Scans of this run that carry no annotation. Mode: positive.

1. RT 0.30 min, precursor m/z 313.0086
ProductMz	I
97.991	6
109.992	8
164.931	7
170.012	32
180.904	6
181.979	11
186.967	9
187.957	8
188.023	100
189.026	13
197.951	34
199.990	10
201.986	8
206.033	22
215.963	8
222.983	38
271.244	6
295.016	25

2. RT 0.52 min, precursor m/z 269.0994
ProductMz	I
90.110	7
136.062	11
137.046	11
213.251	8
251.089	25
269.099	100

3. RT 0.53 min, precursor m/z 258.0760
ProductMz	I
53.035	9
104.107	73
128.001	78
140.068	92
146.012	81
161.978	11
164.023	100
200.059	26
210.043	13
218.070	85
228.054	66
234.001	13
239.086	12

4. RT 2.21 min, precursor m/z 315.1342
ProductMz	I
52.971	4
55.057	5
102.091	20
103.939	5
134.066	5
190.849	6
315.134	100

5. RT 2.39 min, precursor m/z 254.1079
ProductMz	I
85.963	9
175.844	10
209.078	18
235.094	44
254.108	100

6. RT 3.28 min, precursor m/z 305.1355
ProductMz	I
76.022	6
77.874	3
127.112	5
159.084	50
162.022	14
179.048	16
209.859	4
227.126	3
286.096	4
287.141	24
305.135	100

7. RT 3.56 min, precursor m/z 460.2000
ProductMz	I
87.043	9
130.068	10
373.159	16
449.817	12
460.201	100

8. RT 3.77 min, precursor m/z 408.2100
ProductMz	I
68.096	6
80.948	8
108.090	7
110.913	7
277.104	10
408.208	100

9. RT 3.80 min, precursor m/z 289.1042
ProductMz	I
70.906	4
90.977	74
91.912	23
221.774	5
275.075	6
289.105	100

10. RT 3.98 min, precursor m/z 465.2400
ProductMz	I
54.183	56
73.560	68
90.127	74
175.311	91
202.618	76
202.637	86
212.517	82
301.422	100

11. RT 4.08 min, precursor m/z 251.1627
ProductMz	I
51.896	4
84.960	11
95.085	20
131.086	6
181.931	5
251.163	100

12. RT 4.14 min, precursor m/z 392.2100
ProductMz	I
137.135	10
182.085	10
221.036	11
263.089	15
315.997	11
335.757	11
392.213	100

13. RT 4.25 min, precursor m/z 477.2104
ProductMz	I
53.073	19
71.988	25
80.948	25
205.084	30
273.062	28
276.839	26
303.121	32
317.135	33
375.143	58
459.196	100

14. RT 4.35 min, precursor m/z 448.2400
ProductMz	I
50.902	3
69.879	3
79.102	3
378.317	3
403.210	4
448.239	100

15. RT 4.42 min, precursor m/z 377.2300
ProductMz	I
67.063	5
68.096	5
107.049	6
110.081	6
241.296	6
264.117	6
342.653	6
359.219	14
377.232	100

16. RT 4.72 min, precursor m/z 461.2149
ProductMz	I
51.923	3
140.008	3
205.083	4
235.093	4
261.114	3
263.089	15
263.119	4
265.104	6
277.103	4
291.120	13
297.093	19
412.717	3
439.870	4
443.205	6
461.210	100

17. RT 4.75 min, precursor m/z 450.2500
ProductMz	I
80.948	4
128.850	4
216.877	4
220.835	4
319.150	47
320.154	21
417.880	5
427.414	5
431.237	5
450.252	100

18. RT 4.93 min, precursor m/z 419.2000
ProductMz	I
84.978	3
90.977	5
157.856	3
259.094	17
325.101	3
364.369	4
401.193	50
419.202	100

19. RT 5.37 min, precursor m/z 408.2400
ProductMz	I
80.948	23
153.985	13
169.026	13
284.754	13
376.259	45
405.446	12
408.243	100

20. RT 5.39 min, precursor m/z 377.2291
ProductMz	I
81.995	4
95.050	6
120.946	5
226.285	5
310.858	5
377.226	100

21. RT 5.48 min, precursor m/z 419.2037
ProductMz	I
81.085	5
90.977	8
158.129	6
219.099	10
223.094	6
338.656	7
401.190	10
419.200	100

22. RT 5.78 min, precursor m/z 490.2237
ProductMz	I
58.994	5
98.875	5
172.952	8
210.968	13
212.083	6
288.226	7
414.192	7
429.173	12
447.181	100

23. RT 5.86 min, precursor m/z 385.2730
ProductMz	I
55.055	15
57.034	36
67.055	93
79.054	100
81.070	76
91.054	86
93.070	98
95.086	52
105.070	48
107.085	50
117.070	36
119.085	45
121.102	12
129.070	11
131.086	41
133.101	15
145.101	29
385.277	57

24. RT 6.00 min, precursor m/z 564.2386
ProductMz	I
104.106	12
136.931	7
154.942	12
172.952	14
184.073	7
197.984	6
210.968	18
228.978	14
333.077	5
367.194	45
368.198	3
503.187	100
504.189	15

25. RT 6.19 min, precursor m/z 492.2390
ProductMz	I
136.931	16
154.942	28
172.952	36
182.869	3
190.962	7
192.958	5
193.243	4
197.984	4
210.968	33
215.995	5
228.979	22
391.480	4
393.170	7
431.188	17
449.197	100
450.201	15
467.207	16
492.241	16

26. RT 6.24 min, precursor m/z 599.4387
ProductMz	I
104.107	100
184.074	10
185.077	5
339.288	21

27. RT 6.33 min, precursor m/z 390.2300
ProductMz	I
81.070	8
125.059	8
156.929	6
283.069	9
390.233	100

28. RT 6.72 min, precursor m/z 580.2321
ProductMz	I
56.050	3
90.889	4
110.135	4
137.131	4
143.071	5
181.930	4
184.074	15
186.112	7
217.106	15
226.940	7
227.935	68
245.947	5
283.961	100
284.961	4
313.969	4
450.208	6
578.210	4

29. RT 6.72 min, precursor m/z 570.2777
ProductMz	I
104.107	4
124.937	34
142.948	6
216.984	6
234.996	12
248.768	4
253.317	3
465.235	100
466.237	13
483.246	50
484.246	5
570.273	5

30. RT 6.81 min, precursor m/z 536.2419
ProductMz	I
195.945	14
213.956	100
226.941	7
269.982	44
536.247	7

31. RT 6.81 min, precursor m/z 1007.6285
ProductMz	I
57.071	4
60.954	4
62.060	25
64.011	4
83.932	5
167.980	8
308.894	6
341.305	100
389.689	5
464.316	10
482.324	24
497.422	7
526.291	10
834.699	6
932.953	6

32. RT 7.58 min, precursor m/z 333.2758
ProductMz	I
89.059	10
91.054	7
134.083	7
151.111	9
170.173	8
204.775	7
274.141	8
333.275	100

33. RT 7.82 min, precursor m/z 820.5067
ProductMz	I
86.096	62
146.981	11
184.073	100
473.565	7
637.442	9

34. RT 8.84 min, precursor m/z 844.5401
ProductMz	I
71.073	4
81.070	5
86.096	39
94.880	3
107.994	3
143.010	4
146.981	18
184.073	100
227.741	4
240.988	4
270.008	4

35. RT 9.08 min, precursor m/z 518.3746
ProductMz	I
108.964	6
120.885	6
173.799	6
249.066	6
305.129	40
333.244	6
347.279	6
361.193	100
362.194	11
417.257	50
418.257	8
473.315	50
474.322	8

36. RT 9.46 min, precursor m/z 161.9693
ProductMz	I
68.044	73
121.076	93
147.013	100

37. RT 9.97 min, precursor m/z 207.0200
ProductMz	I
115.964	100
116.972	3
133.975	29
156.990	5
165.113	4
165.991	8
184.002	14

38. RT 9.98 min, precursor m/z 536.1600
ProductMz	I
73.047	6
80.102	4
91.057	12
149.044	8
167.054	40
281.050	10
299.061	100
300.064	11

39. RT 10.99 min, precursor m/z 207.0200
ProductMz	I
115.964	100
133.974	25
165.991	6
184.002	11

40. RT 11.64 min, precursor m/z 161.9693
ProductMz	I
57.462	70
66.417	81
91.205	92
101.156	92
125.478	100

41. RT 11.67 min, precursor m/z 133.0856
ProductMz	I
59.931	7
62.929	7
64.928	79
89.002	100
89.060	88
98.007	26
117.959	11
118.967	12
123.964	80

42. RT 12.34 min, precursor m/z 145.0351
ProductMz	I
62.929	8
84.960	11
90.948	3
97.008	6
103.956	5
104.009	3
121.966	47
122.019	100

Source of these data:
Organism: Mus musculus
Instrument: Q Exactive
Preparation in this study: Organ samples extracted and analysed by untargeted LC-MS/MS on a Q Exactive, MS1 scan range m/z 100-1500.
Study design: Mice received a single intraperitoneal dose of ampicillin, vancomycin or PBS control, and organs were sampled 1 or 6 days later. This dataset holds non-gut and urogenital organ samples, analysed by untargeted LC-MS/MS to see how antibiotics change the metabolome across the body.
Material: brain
Sex: female
Dataset: ABX 3D Mouse Plates 22-28
Accession: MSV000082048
